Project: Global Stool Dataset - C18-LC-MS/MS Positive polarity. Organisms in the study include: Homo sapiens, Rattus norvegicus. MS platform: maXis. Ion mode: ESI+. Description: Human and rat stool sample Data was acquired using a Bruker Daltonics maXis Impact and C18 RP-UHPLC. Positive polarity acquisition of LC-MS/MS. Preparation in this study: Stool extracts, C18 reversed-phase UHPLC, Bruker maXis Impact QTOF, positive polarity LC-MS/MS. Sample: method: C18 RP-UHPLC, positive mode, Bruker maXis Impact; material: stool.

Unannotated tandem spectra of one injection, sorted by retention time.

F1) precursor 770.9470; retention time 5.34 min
133.085	999
177.111	525
145.085	120
221.137	99
175.095	92
131.070	67
134.089	54
155.098	51
101.059	48
102.067	46
178.114	42
189.110	38
124.080	37
219.122	36

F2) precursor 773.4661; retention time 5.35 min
133.086	999
177.112	466
145.086	131
221.138	93
175.096	87
134.089	81
101.060	72
131.070	69
102.067	50
124.080	48
155.099	48
178.115	47
189.112	42
770.424	39

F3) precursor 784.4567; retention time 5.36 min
133.086	999
177.112	528
613.341	205
657.368	188
569.314	186
525.289	167
481.261	150
221.138	144
701.394	141
437.236	132
144.076	131
393.211	113
166.089	106
131.070	91

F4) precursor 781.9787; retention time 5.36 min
133.086	999
177.112	577
657.367	170
613.341	159
569.315	156
221.137	135
481.262	134
525.288	125
145.085	122
701.394	114
166.090	104
131.070	101
437.236	99
144.076	98

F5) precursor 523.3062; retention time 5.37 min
133.086	999
177.112	541
481.261	280
102.067	179
393.207	166
437.237	163
145.086	155
124.080	142
349.182	139
493.264	136
144.077	133
221.139	98
166.090	85
449.236	84

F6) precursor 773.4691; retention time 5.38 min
133.087	999
177.113	489
145.087	99
131.070	92
221.139	84
175.098	81
178.115	60
134.090	55
117.091	47
124.082	42
101.060	42
155.101	41
102.068	39
189.114	38

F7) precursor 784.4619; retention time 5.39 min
133.087	999
177.113	513
613.346	203
657.374	195
525.292	165
569.319	162
144.077	148
481.264	132
221.138	124
701.396	119
166.090	108
437.239	108
131.070	102
349.183	97

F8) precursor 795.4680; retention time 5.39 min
133.087	999
177.113	617
221.140	129
175.097	119
145.087	118
131.071	78
134.090	72
792.946	60
178.116	58
792.443	58
124.081	52
102.067	49
265.166	49
155.099	47

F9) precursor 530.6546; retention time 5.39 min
133.087	999
177.113	386
102.068	245
145.087	175
124.081	135
101.060	84
155.100	81
146.093	74
134.090	59
175.097	50
131.070	46
221.139	38
113.060	30
99.044	28

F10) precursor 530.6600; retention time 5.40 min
133.087	999
177.114	375
102.069	267
145.087	156
124.081	137
101.061	110
146.094	81
155.100	80
134.090	75
131.071	63
175.098	51
111.073	41
221.139	38
117.092	29

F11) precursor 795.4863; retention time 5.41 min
133.087	999
177.114	581
145.088	119
221.140	115
175.098	100
131.071	83
134.091	63
102.068	60
219.126	59
178.117	57
101.061	57
792.950	49
792.445	45
155.101	43

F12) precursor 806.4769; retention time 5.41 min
133.087	999
177.113	494
613.344	187
657.374	172
569.320	163
701.399	125
525.292	123
144.078	122
437.239	120
221.140	109
481.267	106
145.087	104
166.091	95
175.097	92
